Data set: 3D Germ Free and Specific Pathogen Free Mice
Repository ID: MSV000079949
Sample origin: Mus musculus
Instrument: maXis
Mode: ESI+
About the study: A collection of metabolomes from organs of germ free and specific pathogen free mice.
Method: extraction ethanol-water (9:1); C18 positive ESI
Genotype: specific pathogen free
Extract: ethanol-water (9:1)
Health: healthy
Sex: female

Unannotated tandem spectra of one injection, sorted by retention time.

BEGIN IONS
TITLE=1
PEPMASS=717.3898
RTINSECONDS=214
120.078 20
166.087 22
179.104 20
201.127 20
226.116 50
227.124 20
345.140 19
389.100 19
407.126 21
431.502 20
466.223 20
505.239 100
506.241 36
717.386 19
END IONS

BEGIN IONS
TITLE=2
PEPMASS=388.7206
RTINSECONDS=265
114.050 39
160.087 36
170.059 36
175.028 38
185.162 60
186.082 39
188.071 100
205.096 34
210.115 36
213.161 81
225.214 38
244.042 33
268.178 35
302.150 52
END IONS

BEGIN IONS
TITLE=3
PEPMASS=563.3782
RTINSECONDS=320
153.100 15
172.082 17
175.147 14
186.945 17
223.095 18
233.170 17
271.057 14
303.129 15
304.259 15
309.681 14
353.272 14
442.953 13
528.277 16
563.378 100
END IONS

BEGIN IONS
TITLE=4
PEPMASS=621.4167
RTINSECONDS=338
90.060 12
177.101 15
206.121 13
209.154 14
303.150 13
378.222 12
391.169 16
399.012 13
410.949 13
455.766 12
499.347 14
513.325 13
556.214 23
621.420 100
END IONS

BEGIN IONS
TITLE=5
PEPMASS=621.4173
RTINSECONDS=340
84.083 10
97.990 9
121.097 10
130.071 12
142.099 11
189.164 10
333.170 12
351.007 10
373.970 10
426.240 10
467.877 10
485.251 10
587.307 10
621.418 100
END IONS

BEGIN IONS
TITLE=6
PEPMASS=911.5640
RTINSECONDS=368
145.050 3
179.013 4
196.069 4
241.194 4
426.286 3
431.522 4
437.193 100
437.255 7
438.197 34
438.243 4
439.196 12
439.434 3
440.195 3
734.711 4
END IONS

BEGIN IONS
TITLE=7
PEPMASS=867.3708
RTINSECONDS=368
107.051 10
303.098 8
317.985 8
437.186 11
437.216 8
438.203 14
453.166 100
454.170 21
455.166 25
515.544 8
552.270 9
588.421 8
703.069 9
713.486 8
END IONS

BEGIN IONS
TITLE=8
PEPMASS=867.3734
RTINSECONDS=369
200.146 7
386.653 9
437.190 8
449.925 7
451.245 7
452.221 7
453.167 100
453.245 10
454.170 38
455.170 16
466.283 7
499.276 7
529.319 7
712.546 8
END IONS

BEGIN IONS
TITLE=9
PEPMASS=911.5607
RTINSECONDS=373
243.134 11
274.745 10
337.217 12
437.074 11
437.194 100
437.290 11
437.348 10
438.200 29
659.216 10
674.369 15
834.800 11
868.046 10
878.938 10
893.525 10
END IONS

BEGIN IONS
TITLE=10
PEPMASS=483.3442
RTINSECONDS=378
88.041 16
98.988 13
127.145 14
132.106 15
137.064 14
173.020 22
224.078 14
247.154 15
266.244 14
286.125 17
299.255 99
300.267 18
301.264 22
483.343 100
END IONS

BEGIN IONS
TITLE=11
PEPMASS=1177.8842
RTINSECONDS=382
339.267 6
357.279 100
358.282 23
375.290 47
376.294 18
394.301 6
750.565 4
767.581 13
768.583 9
769.566 4
785.592 77
785.698 5
786.595 47
787.598 10
END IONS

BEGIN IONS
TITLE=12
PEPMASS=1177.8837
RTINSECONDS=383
339.270 13
357.280 100
358.280 35
375.289 26
376.292 23
394.299 12
517.300 10
767.577 13
768.584 8
769.595 8
785.592 77
786.594 36
787.602 12
788.591 11
END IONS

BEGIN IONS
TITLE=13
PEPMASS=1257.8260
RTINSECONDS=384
246.283 5
381.821 5
415.280 7
473.238 100
474.241 22
475.237 30
476.241 6
829.557 7
863.056 5
864.522 5
865.532 19
866.534 11
867.537 16
868.539 8
END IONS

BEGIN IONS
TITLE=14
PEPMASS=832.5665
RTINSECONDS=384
120.080 16
287.249 13
299.258 39
300.260 21
363.905 16
437.189 43
438.199 24
440.278 100
440.359 14
441.281 15
453.765 16
583.132 13
599.816 14
711.108 13
END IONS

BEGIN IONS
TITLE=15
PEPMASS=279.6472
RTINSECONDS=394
104.108 33
105.072 56
112.993 100
121.104 37
125.002 55
129.074 34
135.017 38
136.931 43
162.949 36
180.959 61
184.075 74
191.084 72
210.969 45
240.095 60
END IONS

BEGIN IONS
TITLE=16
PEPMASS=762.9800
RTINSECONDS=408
104.107 40
184.071 23
213.016 15
395.273 11
425.716 13
459.254 14
461.249 12
485.112 13
518.320 100
518.550 12
519.320 44
552.284 13
759.568 13
762.976 19
END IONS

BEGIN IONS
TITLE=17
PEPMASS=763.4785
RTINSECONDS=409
104.106 52
199.146 9
262.998 11
459.244 10
482.732 9
496.340 9
515.315 13
517.712 9
518.323 100
518.417 16
519.326 13
520.334 10
528.331 10
554.299 10
END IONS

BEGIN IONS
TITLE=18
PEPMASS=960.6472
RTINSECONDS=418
93.071 3
104.110 6
105.112 5
184.073 5
480.303 6
504.342 8
520.811 3
522.355 100
523.359 27
523.450 3
523.600 4
524.359 14
544.331 8
545.331 3
END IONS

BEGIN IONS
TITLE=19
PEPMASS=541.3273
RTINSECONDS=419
86.095 12
104.108 75
112.936 10
147.988 16
184.075 10
372.200 11
395.135 11
451.490 11
485.263 100
486.267 28
501.308 11
502.221 11
539.321 34
541.326 21
END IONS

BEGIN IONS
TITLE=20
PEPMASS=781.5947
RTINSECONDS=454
146.981 22
184.075 64
187.160 14
323.199 18
325.236 73
341.344 15
362.126 15
391.210 13
391.241 17
395.345 14
428.201 14
479.351 100
480.350 46
481.367 25
END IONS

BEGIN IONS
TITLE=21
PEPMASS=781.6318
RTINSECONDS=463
184.073 31
185.080 12
307.370 7
321.240 20
322.242 16
323.256 100
324.258 31
324.311 12
325.240 22
480.312 7
481.363 26
482.374 11
777.528 9
779.534 8
END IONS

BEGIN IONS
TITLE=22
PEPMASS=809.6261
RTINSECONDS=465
184.074 6
351.251 100
352.254 21
481.364 26
482.370 11
END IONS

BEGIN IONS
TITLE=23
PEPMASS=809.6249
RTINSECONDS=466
184.073 6
351.250 100
352.253 22
353.258 5
481.365 29
482.368 13
522.390 3
END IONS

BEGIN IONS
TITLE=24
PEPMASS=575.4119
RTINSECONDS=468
98.092 12
125.000 10
192.139 14
213.006 10
230.135 14
294.316 13
304.192 14
311.257 12
348.735 11
376.931 13
405.206 14
509.194 11
520.683 10
575.413 100
END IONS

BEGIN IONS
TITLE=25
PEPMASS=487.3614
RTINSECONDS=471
134.064 13
136.070 9
151.112 11
177.122 9
206.104 10
221.080 8
261.180 9
367.265 9
372.070 10
404.203 9
408.069 9
444.389 9
472.321 10
487.362 100
END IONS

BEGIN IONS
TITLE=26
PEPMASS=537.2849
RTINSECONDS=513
93.075 10
97.062 11
117.071 11
153.006 11
212.989 11
256.259 16
282.274 16
293.172 10
422.237 10
437.268 14
509.291 67
510.291 18
522.261 18
537.284 100
END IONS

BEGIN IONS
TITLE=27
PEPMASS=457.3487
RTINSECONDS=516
95.084 12
143.001 10
146.086 10
147.056 8
163.112 11
163.147 12
189.088 9
191.113 10
199.065 10
205.117 9
222.107 9
419.117 8
422.359 9
457.347 100
END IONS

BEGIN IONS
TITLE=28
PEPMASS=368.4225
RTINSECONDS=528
72.045 9
79.056 12
183.184 8
184.067 13
184.985 8
209.188 11
251.060 10
290.923 16
311.292 12
323.978 8
324.323 100
325.326 29
331.152 10
368.423 63
END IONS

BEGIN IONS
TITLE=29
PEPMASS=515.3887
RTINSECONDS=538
138.066 11
146.014 11
206.098 9
213.128 11
240.136 13
264.269 10
285.251 10
296.910 11
365.165 10
386.016 9
429.777 10
469.322 10
482.094 10
515.392 100
END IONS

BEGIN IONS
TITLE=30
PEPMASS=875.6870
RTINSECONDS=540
185.075 8
204.764 8
446.701 8
449.339 100
450.344 25
451.345 12
460.199 9
467.348 92
467.410 9
468.348 21
468.433 8
469.364 9
469.426 10
872.712 8
END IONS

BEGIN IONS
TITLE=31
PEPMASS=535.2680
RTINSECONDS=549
140.067 12
161.132 13
178.976 12
221.086 14
252.979 14
384.195 16
415.252 16
434.376 15
449.229 20
473.859 13
507.277 17
509.287 14
533.378 15
535.270 100
END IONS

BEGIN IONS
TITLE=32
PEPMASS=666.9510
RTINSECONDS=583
87.043 89
200.118 86
203.128 64
229.142 91
262.167 51
319.223 51
360.836 52
589.356 46
607.397 86
608.389 49
609.400 63
627.075 45
649.665 51
664.449 100
END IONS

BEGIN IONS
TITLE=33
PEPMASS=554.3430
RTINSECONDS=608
79.065 28
156.083 41
172.083 85
229.213 30
284.812 29
310.253 71
355.278 64
409.317 43
483.439 33
508.345 41
511.380 29
530.343 30
551.636 37
554.343 100
END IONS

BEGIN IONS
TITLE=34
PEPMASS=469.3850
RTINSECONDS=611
95.090 9
130.071 8
188.091 11
198.916 7
216.924 9
222.908 7
249.253 9
268.175 10
275.058 10
313.028 10
345.817 7
466.245 7
467.349 9
469.383 100
END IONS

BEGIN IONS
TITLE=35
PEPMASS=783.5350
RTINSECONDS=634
87.047 100
145.083 47
184.074 85
200.119 75
200.996 38
203.128 49
219.125 32
230.154 32
233.175 39
258.161 48
261.173 43
287.185 33
291.216 31
781.540 43
END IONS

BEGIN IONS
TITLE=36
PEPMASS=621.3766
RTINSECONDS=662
158.965 13
222.872 15
244.847 11
263.201 32
313.178 41
314.185 29
315.169 11
451.135 12
553.389 100
554.396 30
555.392 18
600.326 12
619.370 80
619.431 28
END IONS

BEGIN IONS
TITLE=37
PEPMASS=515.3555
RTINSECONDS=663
123.046 11
181.949 11
182.123 12
201.044 13
228.096 11
284.263 11
336.813 11
371.147 12
379.244 11
415.816 13
461.365 13
469.384 12
473.333 11
515.357 100
END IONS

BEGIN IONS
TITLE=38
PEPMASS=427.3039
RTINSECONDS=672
90.976 12
173.129 11
184.901 12
205.126 10
240.247 12
242.959 12
261.067 10
287.765 14
310.836 10
369.374 12
371.157 10
382.284 10
408.217 12
427.306 100
END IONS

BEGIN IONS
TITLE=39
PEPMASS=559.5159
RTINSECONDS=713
87.043 10
135.005 11
216.919 19
226.949 30
244.900 11
266.906 12
332.973 11
352.897 11
353.810 12
385.305 11
420.892 11
495.524 13
539.376 11
559.515 100
END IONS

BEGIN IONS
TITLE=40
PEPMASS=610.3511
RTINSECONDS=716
157.125 16
162.047 13
175.143 13
180.877 13
200.120 12
208.888 14
325.884 14
329.208 13
336.272 19
435.340 20
607.316 18
608.325 19
608.422 13
610.345 100
END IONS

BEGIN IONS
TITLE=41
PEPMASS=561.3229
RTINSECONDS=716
90.976 10
135.003 10
162.052 10
184.885 10
216.917 9
222.881 9
251.993 11
489.314 11
515.322 10
516.319 10
559.384 72
559.513 100
559.749 12
561.328 52
END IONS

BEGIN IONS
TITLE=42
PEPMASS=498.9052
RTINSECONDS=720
158.962 32
184.892 12
200.093 11
216.925 13
226.952 100
246.878 12
285.999 15
327.230 16
373.161 11
438.981 15
495.560 17
495.807 11
496.850 13
497.324 12
END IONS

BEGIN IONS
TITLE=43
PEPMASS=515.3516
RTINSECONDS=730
140.973 14
158.083 13
176.068 16
184.888 21
213.012 16
221.000 15
242.854 14
351.010 14
469.265 15
469.311 26
471.348 14
512.477 14
513.337 14
515.352 100
END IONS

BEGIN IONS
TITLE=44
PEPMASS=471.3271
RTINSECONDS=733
90.977 10
133.967 13
162.052 14
163.002 21
170.990 14
200.953 10
216.923 12
236.995 13
241.104 11
242.086 10
287.176 11
334.993 10
432.211 12
471.328 100
END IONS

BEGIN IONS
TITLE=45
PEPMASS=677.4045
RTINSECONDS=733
80.944 13
200.973 16
216.920 21
217.928 13
274.928 14
336.928 13
343.944 15
371.126 17
399.015 17
404.998 18
437.188 14
467.906 14
509.005 14
677.405 100
END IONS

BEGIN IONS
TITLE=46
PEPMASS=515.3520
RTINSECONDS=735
135.001 15
143.048 12
175.093 13
184.982 12
219.878 13
226.952 13
284.264 12
286.847 13
309.134 13
364.279 14
381.797 12
389.181 12
433.397 12
515.353 100
END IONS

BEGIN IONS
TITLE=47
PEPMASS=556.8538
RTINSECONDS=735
107.966 38
133.080 44
148.983 38
158.965 42
162.046 38
216.919 100
274.246 36
294.931 34
296.009 34
319.001 37
371.156 34
444.894 34
554.336 57
554.853 36
END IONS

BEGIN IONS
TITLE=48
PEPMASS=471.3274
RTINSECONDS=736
82.947 18
135.002 15
217.084 14
286.807 14
309.785 12
318.984 13
327.288 13
329.164 14
332.976 14
410.166 13
425.299 14
452.968 13
469.382 25
471.325 100
END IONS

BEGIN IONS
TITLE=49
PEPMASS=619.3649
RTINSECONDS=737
88.047 16
136.013 14
176.067 15
190.928 15
197.080 13
204.988 12
216.927 18
231.161 16
244.007 13
357.137 13
482.949 14
574.370 12
595.396 13
619.363 100
END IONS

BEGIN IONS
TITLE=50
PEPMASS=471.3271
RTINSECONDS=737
46.045 11
134.021 12
176.062 10
184.886 11
216.927 10
226.948 12
245.997 14
268.967 17
302.822 14
327.829 14
360.222 14
430.978 12
469.369 10
471.328 100
END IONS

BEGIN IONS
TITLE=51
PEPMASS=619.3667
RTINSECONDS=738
87.039 11
117.093 13
174.954 13
186.131 12
226.946 23
253.005 12
258.981 13
481.036 14
565.007 13
573.368 21
583.393 11
615.585 20
617.592 13
619.367 100
END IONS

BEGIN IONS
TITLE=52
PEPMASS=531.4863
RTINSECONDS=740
90.979 15
131.048 12
132.982 11
134.968 11
158.963 28
163.000 14
226.949 25
279.231 13
288.147 14
318.808 13
335.722 12
442.815 12
523.741 12
531.484 100
END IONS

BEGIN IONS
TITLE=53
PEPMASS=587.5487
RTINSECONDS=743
118.977 16
176.993 14
216.924 34
216.971 15
218.917 15
226.954 30
234.905 16
256.906 14
313.029 14
327.003 14
354.900 14
421.242 15
585.542 14
587.548 100
END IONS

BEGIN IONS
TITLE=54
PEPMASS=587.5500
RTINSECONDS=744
90.977 7
156.979 7
158.963 6
177.067 8
200.949 7
211.091 6
213.112 8
216.925 7
218.929 6
226.952 17
520.268 6
521.125 6
585.537 9
587.550 100
END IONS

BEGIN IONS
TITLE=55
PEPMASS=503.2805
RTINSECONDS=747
176.066 15
185.895 12
219.923 14
222.866 14
268.992 13
291.024 13
302.143 13
312.039 14
391.963 16
400.232 15
411.432 13
455.155 14
501.331 31
503.279 100
END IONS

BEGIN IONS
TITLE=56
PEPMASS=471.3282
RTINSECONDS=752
90.977 20
158.961 16
186.909 19
235.134 18
242.139 15
269.001 16
275.043 20
318.788 19
335.189 19
344.268 19
375.346 19
469.304 14
469.373 17
471.328 100
END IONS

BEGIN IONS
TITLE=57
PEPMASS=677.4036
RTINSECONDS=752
164.016 14
172.974 15
174.951 15
216.935 14
242.844 14
264.922 14
273.135 16
294.790 14
364.879 14
371.152 15
495.250 23
611.334 13
675.464 16
677.405 100
END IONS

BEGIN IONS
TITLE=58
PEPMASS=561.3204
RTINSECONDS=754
122.983 9
158.964 17
162.047 10
216.914 10
299.305 8
301.227 10
497.424 9
515.314 27
516.324 9
536.466 11
559.375 68
559.516 100
559.578 13
561.327 54
END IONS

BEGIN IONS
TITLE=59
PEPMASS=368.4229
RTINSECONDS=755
85.099 8
118.935 6
162.885 5
172.136 6
176.065 8
184.976 7
197.063 6
258.906 7
278.210 5
303.187 6
324.327 17
324.374 6
325.321 8
368.422 100
END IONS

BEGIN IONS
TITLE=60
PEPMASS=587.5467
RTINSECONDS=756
90.977 26
120.988 16
122.937 23
140.961 14
158.964 13
197.198 16
222.978 14
226.949 22
262.926 15
281.920 14
371.237 16
519.254 14
585.544 14
587.543 100
END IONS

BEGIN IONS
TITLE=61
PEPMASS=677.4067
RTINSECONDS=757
88.045 10
163.002 14
202.990 10
216.917 13
226.947 15
318.839 12
352.804 11
379.281 11
406.968 10
442.855 11
495.277 12
561.043 12
675.451 19
677.405 100
END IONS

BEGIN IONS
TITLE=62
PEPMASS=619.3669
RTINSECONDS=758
90.974 12
111.083 12
162.048 23
216.924 30
255.894 13
344.075 12
436.896 14
548.420 12
574.360 12
580.455 15
582.372 13
617.295 11
617.376 16
619.370 100
END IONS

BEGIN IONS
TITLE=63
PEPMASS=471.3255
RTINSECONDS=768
80.944 12
103.037 12
107.968 13
134.020 24
135.003 15
162.995 11
216.923 11
230.980 12
236.911 15
294.889 11
335.171 12
342.993 11
469.381 15
471.324 100
END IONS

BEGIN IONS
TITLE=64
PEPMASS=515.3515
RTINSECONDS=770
90.981 9
158.965 10
193.002 11
208.909 10
208.948 10
226.955 10
241.106 9
257.044 14
313.967 10
322.308 9
490.804 12
513.402 19
513.503 11
515.348 100
END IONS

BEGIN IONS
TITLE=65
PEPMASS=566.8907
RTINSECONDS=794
53.021 9
90.977 13
97.103 13
158.963 80
159.971 10
166.929 11
226.952 100
228.976 11
290.944 9
310.306 9
339.847 10
371.254 9
372.116 10
530.363 9
END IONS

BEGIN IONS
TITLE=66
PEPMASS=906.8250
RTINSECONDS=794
158.963 26
160.032 14
226.951 100
294.948 13
362.929 32
367.003 13
430.914 38
469.982 15
498.894 38
524.852 15
530.864 13
562.689 17
566.890 18
620.751 15
END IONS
